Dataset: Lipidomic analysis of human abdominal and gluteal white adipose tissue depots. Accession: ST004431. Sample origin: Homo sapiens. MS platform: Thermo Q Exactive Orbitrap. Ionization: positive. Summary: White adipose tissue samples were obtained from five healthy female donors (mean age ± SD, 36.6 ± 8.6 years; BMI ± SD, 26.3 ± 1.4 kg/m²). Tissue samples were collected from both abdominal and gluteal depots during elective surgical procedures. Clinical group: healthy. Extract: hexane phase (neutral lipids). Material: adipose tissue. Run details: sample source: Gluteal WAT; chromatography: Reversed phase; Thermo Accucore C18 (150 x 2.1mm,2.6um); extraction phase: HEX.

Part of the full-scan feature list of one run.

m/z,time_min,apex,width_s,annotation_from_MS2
432.2815,0.77,2.5e6,8,
476.3079,0.77,1.6e6,8,
257.1631,0.81,1.1e7,8,
283.1758,0.81,9.5e6,11,Hexaethylene glycol; C12H26O7 [M+H]+
300.2023,0.81,9.1e6,11,C12H26O7 [M+NH4]+
344.2286,0.81,7.2e6,11,C14H30O8 [M+NH4]+
388.2550,0.81,3.9e6,8,
327.2020,0.81,1.6e6,8,C14H30O8 [M+H]+
318.1530,0.85,1.3e7,11,
264.1449,0.85,3.1e6,8,C11H22NO6+
332.1686,0.85,2.9e6,8,
314.2180,0.85,2.9e6,11,
328.1973,0.85,2.9e6,11,C13H30NO8+
358.2443,0.85,1.9e6,11,
251.1762,0.85,1.7e6,11,
251.1860,0.90,4.2e6,11,
262.2384,0.99,2.3e6,11,
274.2747,1.03,2.4e7,11,
552.4124,1.03,4.4e6,11,
596.4387,1.03,4.0e6,11,
508.3861,1.03,4.0e6,11,C26H54NO8+
272.2592,1.03,3.5e6,11,
640.4650,1.03,3.3e6,11,
290.2697,1.03,3.2e6,11,C16H36NO3+
464.3597,1.03,3.2e6,11,
684.4913,1.03,2.4e6,11,
420.3332,1.03,1.9e6,11,
728.5177,1.03,1.6e6,13,
406.2812,1.07,2.8e6,16,C20H40NO7+
320.2075,1.39,4.6e6,8,C15H30NO6+
325.1628,1.39,1.6e6,8,
294.2069,1.48,7.1e7,11,C17H28NO3+
322.2383,1.48,3.8e7,11,
277.1806,1.48,8.6e6,11,C17H25O3+
315.1365,1.48,3.0e6,11,
308.2228,1.48,2.4e6,11,
299.1624,1.48,2.4e6,11,
267.1962,1.61,2.7e6,13,C16H27O3+
358.2020,1.66,1.6e6,11,
313.1441,1.66,1.6e6,11,C19H20O4 [M+H]+
301.1418,1.83,5.7e6,11,
279.1599,1.83,3.4e6,11,C16H23O4+
399.2518,1.88,4.8e6,11,
546.4016,2.32,1.8e6,16,C29H56NO8+
502.3752,2.36,3.5e6,16,C27H52NO7+
458.3488,2.45,4.8e6,16,
414.3224,2.50,3.7e6,16,
343.2040,2.59,4.6e6,11,C18H32O4P+
370.2960,2.59,2.3e6,16,C21H40NO4+
714.4704,3.34,8.6e6,11,
719.4254,3.34,3.8e6,11,
735.3994,3.34,3.2e6,11,
742.5014,3.34,2.1e6,8,
674.4642,3.43,8.8e6,11,
679.4194,3.43,2.7e6,11,
695.3933,3.43,2.0e6,11,
315.2537,3.56,2.0e6,11,Dibutyl sebacate; C18H34O4 [M+H]+
440.4112,3.74,6.3e6,16,C27H54NO3+
404.3019,3.88,9.1e6,11,C21H42NO6+
409.2571,3.88,4.7e6,11,
432.3332,3.88,4.3e6,11,
425.2311,3.88,2.0e6,11,
271.1911,3.88,1.8e6,11,C15H27O4+
383.2050,4.10,4.4e6,451,
406.2810,4.23,2.3e6,328,C20H40NO7+
468.4425,5.16,6.3e6,13,
615.4568,5.16,2.1e6,77,
448.3222,5.21,2.6e6,11,
593.4438,5.25,2.2e6,75,
571.4306,5.30,2.4e6,67,
659.4832,5.30,1.7e6,83,
284.2954,5.34,2.8e6,11,
549.4175,5.34,2.0e6,70,
637.4699,5.34,2.0e6,77,
950.6375,5.48,3.1e6,16,
413.2673,5.52,2.5e7,32,
436.3433,5.52,1.6e7,43,C26H46NO4+
429.2413,5.52,4.7e6,45,
391.2853,5.57,3.5e7,22,
361.2229,5.61,3.1e6,520,Tributyl citrate; C18H32O7 [M+H]+
527.4044,5.66,1.9e6,64,
371.3164,5.70,5.3e7,11,Di(2-ethylhexyl) adipate; C22H42O4 [M+H]+
393.2982,5.70,3.7e7,11,
416.3743,5.70,2.1e7,11,C24H50NO4+
388.3431,5.70,7.8e6,11,C22H42O4 [M+NH4]+
409.2725,5.70,4.3e6,11,
259.1910,5.70,1.8e6,11,
550.3908,5.75,1.8e6,8,
368.4260,5.92,4.5e6,67,
934.6425,6.02,2.4e7,11,
955.5712,6.02,8.8e6,11,
939.5974,6.02,7.6e6,11,
962.6732,6.02,4.4e6,11,
441.2988,6.28,2.6e6,53,
419.3167,6.33,3.2e6,51,C26H43O4+
503.3299,6.46,1.2e7,8,
548.3880,6.46,4.8e6,8,
520.3564,6.46,3.4e6,11,
312.3269,6.68,1.7e6,16,
433.3326,6.81,2.6e6,29,
455.3145,6.81,2.1e6,32,
488.3962,6.90,9.6e6,29,
493.3515,6.90,5.9e6,29,
516.4275,6.90,4.3e6,35,C29H54O6 [M+NH4]+
647.4242,7.08,2.0e6,11,
447.3482,7.25,2.4e7,40,
492.4061,7.25,1.1e7,40,
469.3303,7.34,2.3e7,40,
485.3042,7.34,5.3e6,24,
469.3658,7.52,2.5e6,11,
429.3741,7.52,2.4e6,11,C29H49O2+
461.3639,7.61,2.8e6,32,
483.3459,7.79,3.3e6,32,
516.4276,8.05,1.2e7,24,C29H54O6 [M+NH4]+
521.3829,8.05,7.3e6,21,C29H54O6 [M+Na]+
544.4588,8.05,3.6e6,24,C31H58O6 [M+NH4]+
537.3569,8.05,2.3e6,21,
429.3741,8.14,4.7e6,19,C29H49O2+
626.2173,8.14,1.6e6,19,
531.4096,8.36,2.1e6,21,
553.3918,8.36,2.0e6,21,
950.8047,8.45,2.1e6,11,
955.7599,8.45,1.7e6,11,
1194.8226,8.63,4.9e6,11,
544.4589,9.34,1.1e7,21,
549.4142,9.34,7.0e6,16,C31H58O6 [M+Na]+
572.4900,9.34,2.7e6,19,TG 30:0; C33H62O6 [M+NH4]+
565.3880,9.34,2.1e6,16,
700.2360,9.39,1.7e6,13,
445.3689,9.48,2.8e6,16,C29H49O3+
430.3813,9.52,1.3e7,11,
429.3741,9.52,5.5e6,13,
452.3637,9.52,5.4e6,16,
385.3475,9.79,4.9e6,13,
490.4271,10.41,3.7e6,16,alpha-TOCHOPHERYL ACETATE; C31H52O3 [M+NH4]+
369.3526,10.41,1.7e6,16,
685.4360,10.58,7.5e7,19,
702.4137,10.58,5.5e6,24,
663.4553,10.63,4.7e8,13,Tris(2;4-di-tert-butylphenyl)phosphate; C42H63O4P [M+H]+
680.4811,10.63,3.2e8,13,
708.5122,10.63,5.9e7,21,
723.5114,10.63,1.6e7,13,
694.4965,10.63,5.7e6,21,
764.5746,10.63,4.2e6,13,
726.4626,10.63,4.0e6,19,
572.4895,10.63,2.5e6,16,TG 30:0; C33H62O6 [M+NH4]+
736.5434,10.63,1.7e6,16,
753.4245,10.63,1.6e6,13,
610.1854,10.67,6.3e6,13,
701.4102,10.72,1.1e7,21,
608.5265,10.81,2.0e6,16,
537.3964,11.12,1.9e7,16,
532.4413,11.12,9.2e6,16,
560.4723,11.12,3.5e6,16,
515.4145,11.12,3.2e6,16,
553.3705,11.12,2.6e6,16,
537.5371,11.79,9.4e6,16,
684.2048,11.79,8.8e6,16,
559.5189,11.79,6.4e6,16,
582.5950,11.79,1.6e6,16,
679.4326,12.01,1.2e7,13,
610.5422,12.01,6.3e6,13,
724.4904,12.01,5.5e6,13,
717.3885,12.01,2.7e6,13,
616.5008,12.01,2.1e6,13,
589.4818,12.06,5.5e6,13,
584.5266,12.06,3.7e6,13,DG 32:1; C35H66O5 [M+NH4]+
636.5578,12.23,1.0e7,13,DG 36:3; C39H70O5 [M+NH4]+
641.5130,12.23,6.9e6,13,
610.5424,12.32,9.0e6,13,
615.4975,12.32,7.2e6,13,
383.2050,12.32,3.5e6,181,
624.2378,12.37,8.6e6,13,
576.5365,12.94,4.0e6,16,
548.5055,12.99,4.4e7,13,
569.4346,12.99,1.4e7,16,
758.2236,12.99,7.7e6,13,
553.4605,12.99,3.8e6,16,
475.4160,12.99,3.2e6,13,
565.5681,13.39,1.9e7,16,
638.5733,13.39,1.8e7,13,DG 36:2; C39H72O5 [M+NH4]+
643.5284,13.39,1.4e7,13,
587.5499,13.39,8.7e6,13,
659.5022,13.39,2.3e6,11,C39H72KO5+
610.6261,13.39,2.3e6,13,
628.5527,13.48,2.5e6,32,TG 34:0; C37H70O6 [M+NH4]+
662.5729,13.48,2.0e6,13,
617.5129,13.52,2.1e7,13,C37H70NaO5+
612.5578,13.52,1.6e7,13,DG 34:1; C37H70O5 [M+NH4]+
633.4867,13.52,2.9e6,13,C37H70KO5+
577.5199,13.52,1.6e6,13,
698.2566,13.61,1.6e7,13,
591.4976,13.61,1.8e6,13,
680.5842,13.79,7.6e6,13,TG 38:2; C41H74O6 [M+NH4]+
685.5395,13.79,2.5e6,24,C41H74O6 [M+Na]+
391.2852,13.83,5.8e6,387,
654.5686,13.83,5.5e6,21,TG 36:1; C39H72O6 [M+NH4]+
706.5998,13.92,3.2e6,27,TG 40:3; C43H76O6 [M+NH4]+
578.5889,13.92,2.7e6,13,C38H76NO2+
711.5553,13.96,2.0e6,21,C43H76NaO6+
659.5242,13.96,1.6e6,40,
766.6576,14.05,1.8e6,27,
832.2423,14.14,4.0e6,13,
647.4607,14.23,1.8e8,11,
413.2673,14.68,4.2e6,142,
772.2759,14.77,1.2e7,13,
682.5999,14.86,8.6e6,45,TG 38:1; C41H76O6 [M+NH4]+
656.5841,14.86,6.4e6,19,TG 36:0; C39H74O6 [M+NH4]+
687.5552,14.86,5.8e6,45,C41H76O6 [M+Na]+
661.5398,14.86,4.1e6,16,C39H74NaO6+
593.5998,14.95,6.3e6,16,
615.5816,14.95,3.3e6,16,
632.6358,14.95,3.0e6,11,C42H82NO2+
708.6156,15.08,1.5e7,32,TG 40:2; C43H78O6 [M+NH4]+
713.5707,15.08,9.5e6,32,C43H78NaO6+
729.5453,15.08,2.1e6,32,C43H78KO6+
906.2613,15.17,1.9e6,11,
734.6311,15.26,1.0e7,24,TG 42:3; C45H80O6 [M+NH4]+
739.5863,15.26,6.6e6,27,
760.6467,15.26,5.7e6,21,TG 44:4; C47H82O6 [M+NH4]+
765.6021,15.26,3.7e6,24,
606.6201,15.35,4.9e6,13,C40H80NO2+
628.6020,15.35,1.9e6,13,
786.6625,15.48,3.6e6,21,TG 46:5; C49H84O6 [M+NH4]+
791.6180,15.48,2.4e6,21,
722.6313,15.75,1.8e6,35,TG 41:2; C44H80O6 [M+NH4]+
846.2948,15.84,7.0e6,13,
620.6356,16.02,1.6e6,13,C41H82NO2+
710.6309,16.11,5.0e7,35,TG 40:1; C43H80O6 [M+NH4]+
715.5860,16.11,2.2e7,21,C43H80O6 [M+Na]+
731.5601,16.11,4.4e6,21,
689.5704,16.15,1.2e7,19,C41H78NaO6+
705.5445,16.15,2.2e6,19,
684.6152,16.19,2.9e7,19,TG 38:0; C41H78O6 [M+NH4]+
867.7057,16.19,5.2e6,24,
739.6610,16.19,2.7e6,35,C44H87N2O6+
862.7506,16.24,7.7e6,32,C53H100NO7+
812.6777,16.24,2.9e6,21,C51H86O6 [M+NH4]+
764.6714,16.28,1.1e7,35,
914.7819,16.28,5.1e6,30,
919.7373,16.28,3.8e6,19,
836.7347,16.28,3.6e6,24,
841.6893,16.28,2.6e6,21,
838.6930,16.28,2.0e6,38,
772.6459,16.28,1.6e6,13,
741.6014,16.37,2.8e7,30,
888.7662,16.37,1.0e7,32,C55H102NO7+
893.7216,16.37,6.7e6,32,C55H98NaO7+
757.5756,16.37,5.9e6,30,
736.6464,16.42,8.4e7,27,
798.6616,16.46,2.3e6,14,C50H88NO6+
788.6774,16.51,5.1e7,19,TG 46:4; C49H86O6 [M+NH4]+
793.6326,16.51,1.8e7,19,C49H86NaO6+
809.6075,16.51,4.1e6,19,
762.6620,16.60,6.5e7,35,TG 44:3; C47H84O6 [M+NH4]+
814.6933,16.60,3.5e7,22,TG 48:5; C51H88O6 [M+NH4]+
767.6171,16.60,2.3e7,35,C47H84NaO6+
783.5917,16.60,4.8e6,35,
634.6510,16.60,3.5e6,14,C42H84NO2+
819.6485,16.64,1.3e7,22,C51H88NaO6+
835.6232,16.64,3.1e6,22,
812.6779,16.69,2.8e6,16,C51H86O6 [M+NH4]+
864.7091,16.69,1.6e6,22,
920.3130,16.73,5.4e6,14,
724.6466,16.78,9.4e6,22,TG 41:1; C44H82O6 [M+NH4]+
776.6777,16.82,6.9e6,48,TG 45:3; C48H86O6 [M+NH4]+
729.6020,16.82,4.4e6,19,
698.6309,16.82,3.9e6,22,C42H84NO6+
703.5863,16.82,1.8e6,19,C42H80NaO6+
781.6335,16.87,3.2e6,30,
536.4390,16.87,1.8e6,16,
845.6645,16.96,6.7e6,38,C53H90O6 [M+Na]+
755.6178,16.96,4.0e6,33,C46H84O6 [M+Na]+
750.6624,17.00,8.6e6,40,TG 43:2; C46H84O6 [M+NH4]+
897.7500,17.00,5.1e6,35,
861.6384,17.00,1.6e6,38,
699.5976,17.05,4.5e6,16,
869.7219,17.05,4.0e6,40,C53H98NaO7+
897.6960,17.05,3.2e6,16,C57H94O6 [M+Na]+
721.5794,17.05,2.6e6,14,
871.6800,17.09,4.1e6,29,
871.7353,17.09,2.6e6,19,
807.6491,17.09,1.9e6,27,
840.7089,17.14,1.9e7,54,TG 50:6; C53H90O6 [M+NH4]+
866.7785,17.14,4.3e6,48,
921.7527,17.18,8.7e6,16,
802.6932,17.18,5.3e6,32,TG 47:4; C50H88O6 [M+NH4]+
838.7494,17.18,2.3e6,26,
769.6330,17.23,3.4e7,37,
916.7977,17.23,1.7e7,16,
785.6077,17.23,6.7e6,34,
743.6175,17.27,3.2e7,18,
866.7245,17.27,1.5e7,34,TG 52:7; C55H92O6 [M+NH4]+
759.5915,17.27,5.1e6,18,
521.4580,17.27,2.8e6,16,
828.7083,17.27,2.7e6,48,TG 49:5; C52H90O6 [M+NH4]+
738.6625,17.31,2.8e8,18,TG 42:1; C45H84O6 [M+NH4]+
890.7820,17.31,3.9e7,18,C55H100O7 [M+NH4]+
895.7372,17.31,1.3e7,21,
493.4265,17.31,2.2e6,18,
808.7039,17.31,1.7e6,21,C49H94NO7+
790.6933,17.36,4.0e8,21,TG 46:3; C49H88O6 [M+NH4]+
795.6483,17.36,3.5e7,29,C49H88O6 [M+Na]+
811.6237,17.36,6.9e6,32,
826.6914,17.36,1.7e6,13,
892.7402,17.40,1.6e7,42,TG 54:8; C57H94O6 [M+NH4]+
834.7190,17.40,1.9e6,37,
495.4424,17.40,1.8e6,13,
465.3949,17.40,1.7e6,29,C29H53O4+
764.7355,17.40,1.6e6,34,
764.6780,17.45,3.5e8,32,
712.6467,17.45,1.2e8,16,TG 40:0; C43H82O6 [M+NH4]+
717.6018,17.45,9.4e6,16,C43H82O6 [M+Na]+
864.7663,17.45,8.0e6,50,C53H98O7 [M+NH4]+
467.4106,17.45,2.6e6,18,C29H55O4+
519.4421,17.45,2.0e6,24,
439.3792,17.45,1.7e6,21,
800.6775,17.49,7.3e6,13,C50H90NO6+
816.6294,17.49,2.1e6,32,
816.6451,17.49,1.7e6,32,
491.4105,17.49,1.6e6,21,
816.7090,17.53,3.1e8,32,
918.7558,17.53,1.2e7,34,C59H100NO6+
821.6640,17.58,2.8e7,34,
837.6397,17.58,6.0e6,37,
995.3331,17.58,3.6e6,11,
994.3314,17.58,3.4e6,11,
904.7961,17.58,2.7e6,18,
842.7247,17.62,2.1e8,29,TG 50:5; C53H92O6 [M+NH4]+
880.7181,17.62,2.4e7,11,
885.6715,17.62,1.9e6,13,
863.6926,17.62,1.6e6,11,
854.7250,17.67,2.6e6,55,TG 51:6; C54H92O6 [M+NH4]+
868.7405,17.71,1.7e8,39,
860.7340,17.75,1.8e6,32,
847.6800,17.80,1.9e7,47,C53H92O6 [M+Na]+
919.7592,17.80,7.6e6,32,
863.6544,17.80,4.3e6,32,
878.7796,17.80,2.2e6,37,
912.7665,17.80,1.6e6,29,
778.6940,17.84,5.2e7,32,TG 45:2; C48H88O6 [M+NH4]+
840.7094,17.84,1.7e7,10,TG 50:6; C53H90O6 [M+NH4]+
845.6667,17.84,2.1e6,13,
894.7563,17.88,1.3e8,37,
886.7487,17.88,2.2e6,32,
752.6782,17.93,4.7e7,18,TG 43:1; C46H86O6 [M+NH4]+
830.7249,17.93,3.0e7,32,TG 49:4; C52H92O6 [M+NH4]+
757.6335,17.93,6.9e6,16,C46H86NaO6+
804.7097,17.97,5.7e7,24,TG 47:3; C50H90O6 [M+NH4]+
899.7112,17.97,1.8e7,29,
809.6651,17.97,8.7e6,21,
783.6492,17.97,7.6e6,24,C48H88O6 [M+Na]+
944.7717,17.97,7.5e6,26,C61H98O6 [M+NH4]+
835.6806,17.97,4.4e6,26,C52H92O6 [M+Na]+
915.6851,17.97,4.2e6,29,
825.6396,17.97,1.8e6,18,
726.6625,18.02,1.7e7,16,TG 41:0; C44H84O6 [M+NH4]+
918.8132,18.02,1.3e7,42,
924.7727,18.02,3.6e6,24,
731.6183,18.02,2.7e6,16,
873.6956,18.06,2.2e7,37,
856.7406,18.10,2.1e7,29,TG 51:5; C54H94O6 [M+NH4]+
889.6702,18.10,4.8e6,32,
861.6962,18.10,3.0e6,16,
896.7638,18.15,2.7e7,37,TG 54:6; C57H98O6 [M+NH4]+
892.7980,18.15,1.8e7,26,C55H106NO7+
925.7261,18.15,3.2e6,21,
923.7732,18.19,5.7e6,32,
823.6797,18.23,4.9e7,29,
882.7551,18.23,1.1e7,16,TG 53:6; C56H96O6 [M+NH4]+
839.6533,18.28,7.8e6,29,
818.6620,18.28,6.1e6,10,
891.6682,18.28,3.5e6,21,
575.5052,18.28,3.1e6,13,
862.7497,18.28,2.7e6,16,
866.7793,18.28,2.7e6,24,
880.7404,18.28,1.8e6,29,
792.7098,18.32,8.9e8,29,TG 46:2; C49H90O6 [M+NH4]+
797.6646,18.32,3.5e7,31,C49H90O6 [M+Na]+
813.6392,18.32,4.9e6,29,
932.8312,18.32,2.4e6,13,
547.4735,18.37,5.7e6,24,C35H63O4+
792.6489,18.37,4.4e6,29,
836.7362,18.37,3.3e6,16,
917.6815,18.37,2.1e6,21,
844.7405,18.41,9.1e8,37,TG 50:4; C53H94O6 [M+NH4]+
849.6957,18.41,2.7e7,39,C53H94NaO6+
549.4904,18.41,3.8e6,13,
467.4109,18.41,2.9e6,26,C29H55O4+
787.6247,18.41,2.3e6,16,
818.7253,18.45,1.3e9,29,
766.6941,18.45,5.8e8,16,TG 44:1; C47H88O6 [M+NH4]+
771.6488,18.45,1.9e7,16,C47H88O6 [M+Na]+
521.4579,18.45,6.8e6,21,C33H62O5 [M+H-H2O]+
819.6639,18.45,4.7e6,26,
493.4261,18.45,4.3e6,24,C31H57O4+
519.4418,18.45,3.8e6,29,C33H59O4+
906.8100,18.45,3.8e6,13,
844.6321,18.45,2.5e6,31,
819.7928,18.45,2.3e6,39,
